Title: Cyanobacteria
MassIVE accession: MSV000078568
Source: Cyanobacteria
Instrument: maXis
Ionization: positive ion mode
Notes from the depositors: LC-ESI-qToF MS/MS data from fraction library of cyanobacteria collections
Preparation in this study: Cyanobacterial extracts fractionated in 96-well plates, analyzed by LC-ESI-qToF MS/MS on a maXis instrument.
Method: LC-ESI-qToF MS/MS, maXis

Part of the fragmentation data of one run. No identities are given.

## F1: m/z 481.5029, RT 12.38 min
#m/z (Th)	RA
188.1013	45
195.1320	40
205.0856	39
209.0450	34
226.9509	100
228.2325	50
242.9185	36
275.1637	34
300.0271	33
301.0963	41
369.0939	44
381.1621	44
441.2940	69
441.3462	33
442.2980	81
443.3044	44
446.2976	34
465.3068	33
479.2371	24
479.3100	40

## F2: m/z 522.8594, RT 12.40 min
#m/z (Th)	RA
130.1593	51
161.1269	47
252.2339	44
254.2897	42
262.8815	44
270.3126	75
295.1669	42
361.1218	54
366.9790	45
385.2002	42
388.8535	51
391.0244	42
437.2299	41
439.1540	41
442.4246	44
453.1811	49
458.9636	90
494.1941	54
520.5594	47
520.8417	44
521.1843	42
521.3104	100

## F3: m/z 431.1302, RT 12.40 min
#m/z (Th)	RA
90.9710	4
147.0414	5
149.0020	5
158.9628	21
164.1079	5
182.8905	4
226.9505	100
227.9541	11
231.0814	5
253.1352	4
262.1337	5
311.2923	13
312.2966	4
323.1303	4
350.0809	4
363.1739	4
364.9504	4
365.1763	5
412.2581	4
415.2487	5
428.4963	4
429.3145	22

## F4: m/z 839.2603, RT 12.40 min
#m/z (Th)	RA
90.9784	7
158.9624	23
173.0775	39
210.1421	7
226.9503	100
270.9749	8
293.9957	7
295.1874	8
362.9250	21
430.9103	22
498.8925	17
566.8865	20
567.8883	10
634.8777	20
635.8720	8
636.8919	7
694.2672	8
702.8677	22
770.8530	8
771.4807	16
809.4575	8
837.5506	11

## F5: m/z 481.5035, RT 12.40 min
#m/z (Th)	RA
150.1286	32
155.0659	28
156.8249	31
222.1152	28
226.9457	50
278.1813	29
354.9106	33
381.4258	29
407.1479	30
412.3066	33
413.2565	29
414.2723	41
416.0478	29
430.9189	35
437.9874	27
441.2977	100
442.2990	46
450.2339	32
465.4693	34
478.2438	31
479.2432	61

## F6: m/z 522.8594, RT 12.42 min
#m/z (Th)	RA
216.1869	41
232.9787	33
243.9335	39
265.1091	31
270.3115	75
271.3164	73
300.3683	44
300.9893	33
305.1559	41
317.9217	34
320.9600	35
330.8402	41
348.2746	34
388.8416	52
400.3167	31
410.3502	34
475.2470	31
488.3300	34
497.7748	34
519.5684	41
520.5700	100
520.8483	38

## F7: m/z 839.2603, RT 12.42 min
#m/z (Th)	RA
158.9617	18
173.0765	21
175.0792	7
226.9504	100
228.9551	7
233.0759	7
265.9552	7
265.9942	7
294.9554	7
322.8769	8
362.9248	19
390.9541	7
430.9118	22
498.9037	14
566.8917	17
634.8768	17
641.1475	7
702.8572	26
704.8604	9
770.8426	12
783.5814	8
798.7845	8

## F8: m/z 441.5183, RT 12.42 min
#m/z (Th)	RA
226.9491	43
276.1131	53
311.2872	58
362.9355	43
371.1633	62
373.1527	47
377.2917	48
399.2342	100
438.2331	34
438.5127	60
439.2422	86
439.5151	40

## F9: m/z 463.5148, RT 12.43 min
#m/z (Th)	RA
120.9867	26
158.9639	30
205.7786	30
226.9493	100
242.2894	31
243.9459	23
258.0400	22
265.9690	23
287.1524	28
312.0057	22
326.8716	24
327.2206	22
329.2499	21
393.2079	86
400.2013	23
420.3242	21
421.3364	55
458.4656	22
460.4358	22
460.4678	22
461.1533	48
461.3285	23

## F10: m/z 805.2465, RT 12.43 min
#m/z (Th)	RA
158.9627	16
216.9276	11
226.9520	100
227.9529	10
265.9604	22
325.9083	9
362.9200	14
402.0502	9
430.9052	38
494.5663	13
498.8846	11
498.9179	15
522.5977	10
537.8962	10
566.8964	14
634.8771	17
635.8806	9
737.5050	12
741.8622	9
802.5394	13
803.4820	14
803.5776	31

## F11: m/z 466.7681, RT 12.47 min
#m/z (Th)	RA
114.1324	23
116.0555	41
130.1599	24
158.9650	43
184.9420	31
226.9520	72
243.9437	27
252.1971	24
265.9631	100
271.3169	27
298.1736	29
359.1565	30
393.2325	23
397.1241	25
398.2390	22
399.2043	33
422.0697	22
427.2819	33
451.3807	24
463.2721	27
463.7769	58
464.3031	55

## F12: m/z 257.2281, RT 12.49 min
#m/z (Th)	RA
77.9195	84
112.0335	70
123.1146	75
171.1219	100
189.0881	64
190.9007	77
234.1955	62
239.1538	64
255.1246	79

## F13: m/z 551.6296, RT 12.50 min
#m/z (Th)	RA
95.0832	31
129.9850	30
130.1643	31
173.1579	28
226.9587	64
239.1107	36
243.9372	30
254.2906	41
271.1560	37
340.9738	31
362.9439	33
404.9164	28
430.9186	29
482.2663	39
483.5331	36
485.3548	33
504.7736	39
507.2709	29
548.3353	32
549.3148	32
549.3654	28
551.6219	100

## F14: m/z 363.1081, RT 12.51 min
#m/z (Th)	RA
151.1790	3
159.0424	73
160.0429	3
199.1985	7
226.9991	4
227.0661	100
228.0656	4
252.9957	3
305.3164	3
321.3962	3
323.1538	3
361.2943	3
361.3290	14
361.4107	5
